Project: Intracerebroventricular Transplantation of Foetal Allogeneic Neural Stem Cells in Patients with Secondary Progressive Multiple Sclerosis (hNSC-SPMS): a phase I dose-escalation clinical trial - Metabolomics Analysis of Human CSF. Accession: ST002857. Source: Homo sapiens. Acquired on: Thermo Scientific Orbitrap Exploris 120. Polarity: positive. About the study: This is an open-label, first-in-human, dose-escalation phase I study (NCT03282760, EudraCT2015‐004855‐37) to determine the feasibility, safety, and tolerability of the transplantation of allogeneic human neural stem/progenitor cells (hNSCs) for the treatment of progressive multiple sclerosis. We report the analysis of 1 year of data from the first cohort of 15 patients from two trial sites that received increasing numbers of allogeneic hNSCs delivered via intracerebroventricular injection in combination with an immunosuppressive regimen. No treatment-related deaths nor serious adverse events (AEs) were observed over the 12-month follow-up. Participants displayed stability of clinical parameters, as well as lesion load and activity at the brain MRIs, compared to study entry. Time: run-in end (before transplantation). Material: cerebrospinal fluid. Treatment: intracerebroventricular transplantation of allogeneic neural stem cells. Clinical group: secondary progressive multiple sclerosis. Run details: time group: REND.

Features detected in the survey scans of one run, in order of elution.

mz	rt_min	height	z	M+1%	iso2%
244.1908	3.17	1.3e5	-	-	-
226.1802	3.17	1.3e5	-	-	-
597.1166	3.17	9.7e4	1	47	-
250.1778	3.17	5.0e4	-	-	-
441.3189	3.17	6.2e5	1	27	-
499.3609	3.17	1.2e5	1	26	-
436.3634	3.17	8.8e4	-	-	-
103.9555	3.18	3.8e5	-	-	-
397.2925	3.18	2.3e5	1	20	-
455.3345	3.18	1.9e5	1	28	-
83.0605	3.18	1.6e5	-	-	-
571.1681	3.18	1.5e5	1	42	27
174.1277	3.18	1.4e5	-	-	-
420.8851	3.18	8.4e4	-	-	-
352.8976	3.18	7.2e4	-	-	-
101.0711	3.18	7.2e4	-	-	-
912.1977	3.19	2.0e5	1	77	66
917.1529	3.19	1.4e5	1	70	55
634.8766	3.19	1.2e5	1	13	-
431.9173	3.19	6.5e4	1	37	-
363.9298	3.19	5.6e4	-	-	-
411.3082	3.19	1.0e5	1	26	-
488.8727	3.20	5.9e4	-	-	-
124.0871	3.20	4.8e5	-	-	-
83.0605	3.20	3.4e5	-	-	-
128.1184	3.20	1.8e5	-	-	-
87.0918	3.20	1.7e5	-	-	-
101.0711	3.20	1.0e5	-	-	-
122.0714	3.20	6.8e4	-	-	-
153.1134	3.20	5.5e4	-	-	-
472.9021	3.21	1.4e5	-	-	-
154.9902	3.21	1.1e5	-	-	-
784.5852	3.21	9.6e4	-	-	-
635.0728	3.21	9.5e4	1	52	59
334.3106	3.21	2.4e5	1	21	-
182.9851	3.21	1.3e5	-	-	-
702.8640	3.21	1.2e5	1	18	-
100.1123	3.21	8.1e4	-	-	-
110.5219	3.21	6.4e4	-	-	-
597.1167	3.21	5.7e4	-	-	-
354.3368	3.21	5.5e4	-	-	-
99.0555	3.22	4.3e5	-	-	-
540.8897	3.22	1.5e5	-	-	-
663.1403	3.22	8.8e4	1	67	57
218.9197	3.22	6.5e4	-	-	-
845.1130	3.22	5.3e4	1	71	83
840.1576	3.22	4.9e4	-	-	-
165.1135	3.22	4.8e4	-	-	-
797.3797	3.23	1.6e5	1	50	28
799.1623	3.23	1.3e5	1	69	66
521.2036	3.23	1.1e5	-	-	-
179.0927	3.23	8.0e4	-	-	-
794.2071	3.23	5.9e4	1	64	51
859.1649	3.23	1.1e5	1	62	49
935.1627	3.23	6.5e4	1	92	82
709.1484	3.23	5.0e4	-	-	-
267.2683	3.24	6.8e4	-	-	-
248.1476	3.24	6.4e4	-	-	-
657.1129	3.24	1.1e5	1	47	34
479.3708	3.24	1.1e5	1	27	-
635.1303	3.25	4.7e5	1	53	33
630.1747	3.25	4.4e5	1	41	32
703.1174	3.25	2.1e5	1	48	35
639.1012	3.25	1.3e5	1	33	32
725.0993	3.25	6.3e4	1	58	-
113.0711	3.25	5.3e5	-	-	-
83.0605	3.25	4.2e5	-	-	-
783.1673	3.25	2.3e5	1	64	45
763.0842	3.25	2.3e5	1	53	49
87.0918	3.25	1.1e5	-	-	-
655.1042	3.25	7.0e4	1	49	-
778.2119	3.25	5.2e4	1	72	78
664.2861	3.26	4.9e5	1	53	35
334.3105	3.26	1.5e5	-	-	-
915.1959	3.26	6.9e4	-	-	-
931.2053	3.26	6.8e4	1	71	72
775.1569	3.27	2.2e5	1	58	41
709.1679	3.27	1.9e5	-	-	-
729.1515	3.27	6.5e4	1	52	-
702.2141	3.27	6.3e5	1	60	37
595.1377	3.27	3.0e5	1	52	-
114.0735	3.27	2.0e5	-	-	-
852.2294	3.27	5.8e4	1	79	-
667.1768	3.28	1.9e5	1	67	44
617.1193	3.28	7.0e5	1	41	-
261.1309	3.29	7.6e4	-	-	-
614.1642	3.29	6.6e5	1	29	-
308.0257	3.29	4.7e5	-	-	-
111.0204	3.29	1.3e5	-	-	-
650.1254	3.29	6.8e5	-	-	-
614.1439	3.29	5.2e5	1	50	-
429.0889	3.29	3.8e5	-	-	-
770.1263	3.29	3.0e5	-	-	-
833.5864	3.29	2.9e5	-	-	-
391.1086	3.29	2.2e5	-	-	-
207.0317	3.29	2.0e5	-	-	-
449.1143	3.29	1.6e5	-	-	-
225.0429	3.29	1.4e5	-	-	-
73.0464	3.29	1.2e5	-	-	-
249.0623	3.29	1.1e5	-	-	-
651.1227	3.30	5.0e5	-	-	-
359.0286	3.30	1.8e5	-	-	-
806.5674	3.30	1.4e5	-	-	-
264.0903	3.30	2.7e5	-	-	-
149.0449	3.30	2.2e5	-	-	-
375.0955	3.30	2.0e5	-	-	-
615.1678	3.30	1.6e5	-	-	-
299.0793	3.30	1.6e5	-	-	-
597.1357	3.30	1.2e5	-	-	-
618.1276	3.31	7.3e5	1	57	33
769.1250	3.31	4.8e5	-	-	-
373.0807	3.31	2.6e5	-	-	-
80.0370	3.31	2.6e5	-	-	-
167.0554	3.31	2.6e5	-	-	-
102.1279	3.31	2.5e5	-	-	-
250.0557	3.31	1.2e5	-	-	-
67.0416	3.31	1.1e5	-	-	-
88.1122	3.31	9.2e4	-	-	-
299.0618	3.31	6.0e5	-	-	-
243.0711	3.31	3.1e5	-	-	-
322.0778	3.31	2.7e5	-	-	-
652.1233	3.31	2.4e5	1	53	-
249.0585	3.31	2.2e5	-	-	-
130.1591	3.31	2.1e5	-	-	-
616.1411	3.31	2.0e5	-	-	-
242.0739	3.31	1.9e5	-	-	-
771.1251	3.31	1.8e5	-	-	-
281.0516	3.31	1.8e5	-	-	-
705.1346	3.31	1.5e5	-	-	-
622.0964	3.31	1.1e5	-	-	-
519.1392	3.32	4.7e5	1	34	25
331.2844	3.32	3.7e5	-	-	-
298.0820	3.32	2.8e5	-	-	-
69.0447	3.32	2.3e5	-	-	-
912.1978	3.33	2.0e5	1	63	-
111.0204	3.33	1.2e5	-	-	-
158.0964	3.33	1.0e5	-	-	-
702.2139	3.33	3.0e5	-	-	-
447.0999	3.33	1.3e5	-	-	-
627.1194	3.33	1.3e5	-	-	-
704.2114	3.33	1.2e5	1	42	-
480.1573	3.33	6.8e4	-	-	-
485.1128	3.33	4.9e5	-	-	-
145.9855	3.33	4.5e5	-	-	-
708.1704	3.33	2.3e5	-	-	-
686.1827	3.33	1.7e5	1	65	-
105.9537	3.33	1.3e5	-	-	-
719.2059	3.33	8.6e4	-	-	-
688.1618	3.33	6.3e4	1	61	-
714.2507	3.33	6.0e4	-	-	-
100.1123	3.33	5.9e4	-	-	-
780.1912	3.34	6.2e5	1	74	50
691.1377	3.34	9.9e4	-	-	-
917.1529	3.34	9.5e4	1	87	106
918.5425	3.34	6.8e4	-	-	-
141.1023	3.34	4.8e4	-	-	-
554.1763	3.34	4.9e5	1	39	27
703.2144	3.34	1.5e5	-	-	-
140.0682	3.34	1.5e5	-	-	-
693.1174	3.34	1.2e5	1	68	45
268.6609	3.35	5.0e4	-	-	-
932.2045	3.35	4.9e4	-	-	-
83.0605	3.36	3.7e5	-	-	-
386.2752	3.36	1.1e5	2	49	-
449.2852	3.36	7.6e4	1	22	-
381.2976	3.36	7.9e5	1	21	2
565.4295	3.36	5.1e4	-	-	-
341.3051	3.37	6.2e5	1	22	-
124.0871	3.37	3.4e5	-	-	-
739.6067	3.37	1.2e5	1	64	-
248.1476	3.37	1.2e5	2	32	-
784.5745	3.38	6.3e4	-	-	-
817.1938	3.38	3.7e5	1	75	63
619.0986	3.38	2.7e5	1	40	38
845.1134	3.38	2.4e5	1	83	65
767.1361	3.38	2.0e5	-	-	-
614.1433	3.38	1.9e5	1	50	35
768.1367	3.38	1.6e5	-	-	-
806.2440	3.38	4.8e4	-	-	-
124.0871	3.39	5.4e5	-	-	-
83.0605	3.39	4.1e5	-	-	-
87.0918	3.39	2.0e5	-	-	-
880.2641	3.39	1.2e5	-	-	-
840.1578	3.39	8.5e4	-	-	-
841.1573	3.39	7.9e4	1	76	39
879.1643	3.39	7.5e4	-	-	-
880.1660	3.39	7.1e4	1	75	33
723.1647	3.39	6.0e4	1	51	51
805.1498	3.39	5.4e4	-	-	-
806.1499	3.39	5.3e4	1	60	-
931.2031	3.39	5.1e4	-	-	-
626.2160	3.40	9.9e4	1	64	-
878.2466	3.40	7.2e4	-	-	-
873.1603	3.40	5.2e4	-	-	-
657.2271	3.40	4.9e4	-	-	-
85.0762	3.40	4.6e5	-	-	-
163.0978	3.40	2.6e5	-	-	-
140.0819	3.40	1.9e5	-	-	-
179.0927	3.40	1.3e5	-	-	-
101.0712	3.40	1.0e5	-	-	-
